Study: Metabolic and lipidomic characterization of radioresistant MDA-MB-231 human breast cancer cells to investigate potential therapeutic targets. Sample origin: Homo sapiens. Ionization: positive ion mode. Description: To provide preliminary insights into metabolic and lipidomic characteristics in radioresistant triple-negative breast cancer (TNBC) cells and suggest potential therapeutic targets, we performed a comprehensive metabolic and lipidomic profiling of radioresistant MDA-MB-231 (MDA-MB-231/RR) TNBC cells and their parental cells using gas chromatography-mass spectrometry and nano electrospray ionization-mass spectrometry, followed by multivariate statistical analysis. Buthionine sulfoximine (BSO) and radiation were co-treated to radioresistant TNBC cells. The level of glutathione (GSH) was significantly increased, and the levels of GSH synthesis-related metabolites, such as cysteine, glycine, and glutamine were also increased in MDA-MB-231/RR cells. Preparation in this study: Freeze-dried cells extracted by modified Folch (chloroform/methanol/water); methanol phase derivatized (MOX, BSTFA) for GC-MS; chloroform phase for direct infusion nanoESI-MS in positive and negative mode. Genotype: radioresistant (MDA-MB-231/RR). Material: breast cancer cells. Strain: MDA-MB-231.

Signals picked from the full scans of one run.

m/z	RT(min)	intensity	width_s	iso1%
796.5	1.44	2.7e4	13	-
704.3	1.44	2.6e4	11	-
607.4	1.44	2.6e4	19	-
821.4	1.44	2.6e4	9	-
826.5	1.44	2.3e4	3	-
824.0	1.44	2.2e4	5	-
480.6	1.44	2.2e4	5	-
598.9	1.44	2.1e4	4	-
831.2	1.44	2.1e4	10	-
1042.0	1.44	1.9e4	7	97
762.5	1.44	3.3e4	4	50
833.7	1.44	3.1e4	4	-
799.9	1.44	3.0e4	1	-
810.5	1.44	2.9e4	8	-
1014.3	1.44	2.8e4	7	70
820.7	1.44	2.7e4	6	-
775.7	1.44	2.5e4	4	-
985.1	1.44	2.5e4	3	82
607.1	1.44	2.5e4	5	-
784.0	1.44	2.5e4	4	-
677.0	1.44	2.4e4	3	-
1069.0	1.44	2.1e4	1	-
1035.6	1.44	3.1e4	9	-
824.9	1.44	3.0e4	6	-
592.1	1.44	2.9e4	2	-
790.7	1.44	2.7e4	10	-
747.6	1.44	2.2e4	3	-
1039.1	1.44	2.1e4	2	-
1038.7	1.44	2.0e4	1	-
922.4	1.44	1.9e4	2	-
600.6	1.44	1.9e4	2	-
537.0	1.45	2.1e4	11	-
624.0	1.45	2.0e4	3	-
687.0	1.45	1.9e4	4	-
593.7	1.45	2.7e4	2	-
631.2	1.45	2.0e4	1	-
630.8	1.45	2.1e4	11	-
596.9	1.45	2.1e4	2	-
591.7	1.45	2.1e4	1	-
733.6	1.45	3.1e4	6	-
